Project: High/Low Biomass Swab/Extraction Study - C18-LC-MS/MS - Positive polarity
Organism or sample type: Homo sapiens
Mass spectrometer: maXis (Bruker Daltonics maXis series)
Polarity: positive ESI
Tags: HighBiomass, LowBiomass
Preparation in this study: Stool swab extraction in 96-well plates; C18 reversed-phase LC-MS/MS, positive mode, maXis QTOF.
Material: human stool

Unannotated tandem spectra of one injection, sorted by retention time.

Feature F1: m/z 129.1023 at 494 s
85.0825 111
129.1031 999

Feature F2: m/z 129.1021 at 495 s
84.0422 110
87.0450 115
87.0914 110
129.1046 999

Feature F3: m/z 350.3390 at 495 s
90.9802 88
111.1148 83
113.0999 102
136.0705 99
198.1812 82
216.9207 139
217.0814 191
267.2014 88
333.3017 116
350.3423 999

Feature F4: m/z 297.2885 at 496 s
89.0617 614
161.0168 458
162.9957 541
181.1357 578
184.8903 935
229.1434 532
252.8720 467
295.2152 467
295.2869 449
297.2851 999

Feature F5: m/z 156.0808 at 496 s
113.1062 156
127.1512 138
156.0808 999

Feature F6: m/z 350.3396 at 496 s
90.0138 52
108.9916 54
216.9239 78
219.8528 59
226.9516 55
233.2307 58
294.2188 55
321.3163 74
333.2980 57
350.3408 999

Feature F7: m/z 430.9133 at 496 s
90.9782 265
155.0537 303
158.9614 516
161.8556 331
203.0729 308
226.9526 999
363.1307 275
428.3113 308
429.2758 237
429.3163 308

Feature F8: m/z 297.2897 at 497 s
89.0618 500
91.9805 342
111.1170 342
163.0263 315
184.8960 361
227.9527 342
252.8845 329
283.1695 348
295.2701 348
297.2903 999

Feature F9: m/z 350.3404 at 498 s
90.9746 139
120.9886 130
133.0884 117
143.0863 117
226.9533 146
280.9940 117
321.3133 152
322.3262 148
333.3055 229
350.3418 999

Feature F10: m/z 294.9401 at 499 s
90.9770 999
113.8646 208
158.9652 755
226.9532 933
228.9616 208
249.0701 211
249.1446 221
250.1570 195
279.1357 244
293.1659 340

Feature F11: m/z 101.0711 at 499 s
100.1137 258
101.0706 999
101.1088 205
101.2048 33
101.3368 48

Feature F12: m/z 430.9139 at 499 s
90.9776 207
91.9786 239
158.9652 259
214.1185 204
226.9496 999
228.9389 200
235.1169 271
238.9093 210
365.1325 340
428.2928 255

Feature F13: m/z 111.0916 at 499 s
93.8991 64
111.0930 999

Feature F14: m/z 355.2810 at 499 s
91.0011 190
95.0838 134
155.0561 160
172.1678 148
218.9150 130
266.7208 127
268.0830 132
272.1512 141
353.3562 527
355.2828 999

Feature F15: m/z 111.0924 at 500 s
91.0752 70
111.0927 999

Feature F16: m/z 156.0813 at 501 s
96.0792 146
97.0757 180
109.0603 99
115.9212 16
137.1071 152
156.0820 999

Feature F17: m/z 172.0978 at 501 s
85.0753 515
87.0470 652
129.1027 558
161.8988 683
164.8466 389
170.0926 315
172.1002 999

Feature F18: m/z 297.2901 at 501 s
90.9785 510
142.1604 420
171.0560 413
184.9368 427
210.1575 372
213.1889 386
226.9612 407
253.2391 372
255.1060 407
297.2888 999

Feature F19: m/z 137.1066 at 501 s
96.0694 121
98.0792 139
109.0748 119
110.0717 109
118.9592 76
119.0589 104
120.0764 144
121.0982 137
124.1363 205
137.1068 999

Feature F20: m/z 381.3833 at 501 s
89.0600 344
96.9210 373
139.0649 477
172.1003 316
209.8204 373
213.1976 304
243.9435 500
254.1025 580
338.3369 528
381.3875 999

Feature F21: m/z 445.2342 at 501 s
175.0444 331
177.1128 615
179.0690 331
259.0301 378
295.2329 331
330.2345 319
390.1740 408
403.2747 331
443.3320 999
445.2322 739

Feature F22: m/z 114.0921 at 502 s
85.9577 183
114.0922 999

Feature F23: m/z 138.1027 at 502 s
77.0352 389
80.9472 247
83.9511 137
107.0533 321
115.8419 305
120.0609 194
121.0739 194
138.1031 999

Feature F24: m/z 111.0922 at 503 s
110.0711 358
110.8948 100
111.0659 231
111.0918 999
111.1132 172

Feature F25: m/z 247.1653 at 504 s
100.9429 249
124.0874 999
124.1094 435
166.0892 263
172.0987 277
186.1105 559
204.0968 287
204.1394 253
206.1384 244
247.1615 574

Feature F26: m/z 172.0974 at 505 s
87.0414 552
113.1043 507
114.0578 775
116.0989 760
117.0692 671
128.0115 75
153.0795 999
169.0207 701

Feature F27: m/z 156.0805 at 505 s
114.0939 113
129.1003 159
152.1584 156
156.0802 999

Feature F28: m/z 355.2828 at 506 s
90.9746 166
148.0541 145
167.0800 134
189.1813 127
216.9677 150
219.9238 139
226.9611 150
310.2310 136
353.3597 204
355.2807 999

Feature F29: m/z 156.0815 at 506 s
90.9879 141
113.1065 92
128.1218 94
139.1165 82
156.0807 999

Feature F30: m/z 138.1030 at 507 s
97.0776 152
107.1131 109
138.1044 999
